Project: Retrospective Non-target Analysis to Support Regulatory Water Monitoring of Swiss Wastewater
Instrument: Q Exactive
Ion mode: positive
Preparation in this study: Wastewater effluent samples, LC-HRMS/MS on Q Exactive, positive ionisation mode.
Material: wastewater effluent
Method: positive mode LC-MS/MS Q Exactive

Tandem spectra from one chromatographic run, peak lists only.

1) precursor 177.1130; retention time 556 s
75.0444/77
86.9430/148
96.9955/39
98.9845/75
100.9587/999
102.9382/72
107.0859/33
114.9380/32
117.0703/33
121.1018/43
130.9337/42
131.0865/81
132.0812/44
144.9487/167
149.0237/366
159.0460/53
159.0809/50
162.9592/122

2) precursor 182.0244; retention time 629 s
83.0858/21
84.9599/41
90.9480/27
105.9634/999
122.0609/21
136.0761/42
149.9532/140
150.0272/222
150.0552/29
150.0753/47
154.0656/22
154.0866/24
164.0429/151
164.1076/43
167.9637/44

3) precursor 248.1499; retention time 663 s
99.0556/83
106.0867/41
125.0173/44
129.0667/31
131.9674/157
160.9937/56
174.9734/999

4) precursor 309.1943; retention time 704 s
59.0496/447
60.0775/341
75.0261/420
80.9479/999
97.1016/418
104.8688/394
123.0810/459
149.0600/925
220.7931/454

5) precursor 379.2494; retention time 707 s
83.0607/999
96.0594/362
149.0607/567

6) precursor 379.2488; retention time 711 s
80.9481/510
83.0606/873
96.0691/575
121.0650/403
125.9632/462
128.9422/402
128.9539/520
149.0602/999
232.0823/417
284.9127/539

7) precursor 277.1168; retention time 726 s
85.1014/46
94.0654/83
96.0686/24
111.0919/34
139.0875/22
147.0917/38
148.0766/20
149.0598/33
175.0872/429
176.0711/287
193.0979/999

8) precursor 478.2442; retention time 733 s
80.9479/67
89.0599/177
102.0922/100
207.0925/999
235.0983/658
251.2417/69
445.0852/85

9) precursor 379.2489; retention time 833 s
80.9483/411
83.0606/884
90.9768/289
95.0862/270
96.0684/404
98.0603/986
121.0652/455
128.9538/275
149.0601/999
287.1731/332
347.2057/383

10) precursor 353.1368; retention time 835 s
55.9468/38
68.9272/38
84.0810/145
112.0950/41
129.9113/46
136.0841/39
153.9861/39
210.0378/238
221.1089/260
253.0799/999
253.1058/70
279.0965/257
329.2216/55
335.7213/48

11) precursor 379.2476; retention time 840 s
62.9819/339
67.0545/333
80.9480/604
81.0702/437
82.0738/339
83.0605/826
95.0862/340
96.0682/324
98.0603/784
102.0912/382
108.0957/283
111.1507/330
121.0663/430
123.0921/307
147.0799/345
149.0602/999
172.9572/316
206.0441/362

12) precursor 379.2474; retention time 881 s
58.0656/323
62.9820/619
66.0976/308
67.0542/361
80.9480/737
81.0701/558
83.0603/873
88.0125/316
95.0858/799
98.0605/935
106.9976/367
133.0657/418
140.9362/443
147.0598/312
149.0604/999
164.9200/334
292.3381/330

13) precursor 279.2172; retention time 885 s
57.0703/64
149.0239/999
219.0577/133

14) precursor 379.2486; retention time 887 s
50.0351/260
58.0656/409
73.0651/724
80.9480/999
81.0702/666
82.9451/380
83.0607/962
95.0859/522
96.0686/563
98.0608/564
121.0653/351
133.0649/430
145.0654/403
149.0603/982
303.0824/397

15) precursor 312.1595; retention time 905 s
57.0704/427
60.0447/999
69.0699/450
75.9401/357
80.9482/516
95.0856/409
119.0033/375
165.0918/460

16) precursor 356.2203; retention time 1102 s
57.0703/97
62.9821/57
69.9729/54
80.9481/96
81.0704/81
81.9934/50
82.9451/100
83.0859/64
93.0703/60
95.0859/143
107.0862/68
121.0651/67
123.1174/83
161.0962/94
185.0115/64
324.2520/64
356.2216/999

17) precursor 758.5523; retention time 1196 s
73.0471/383
80.9480/151
91.0577/736
105.0734/66
149.0453/309
167.0558/475
184.0743/175
221.0845/110
225.0440/344
239.0958/329
281.0525/118
285.0104/145
291.3228/58
299.0627/999
324.9873/95
341.0172/59
344.9776/269
359.0303/463

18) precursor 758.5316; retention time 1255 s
73.0469/333
80.9483/101
82.9450/55
91.0577/634
149.0457/265
167.0561/515
184.0739/208
221.0851/154
225.0433/298
239.0951/280
281.0512/132
283.0300/51
285.0100/145
299.0627/999
344.9779/218
355.0702/53
359.0292/352
754.8071/54
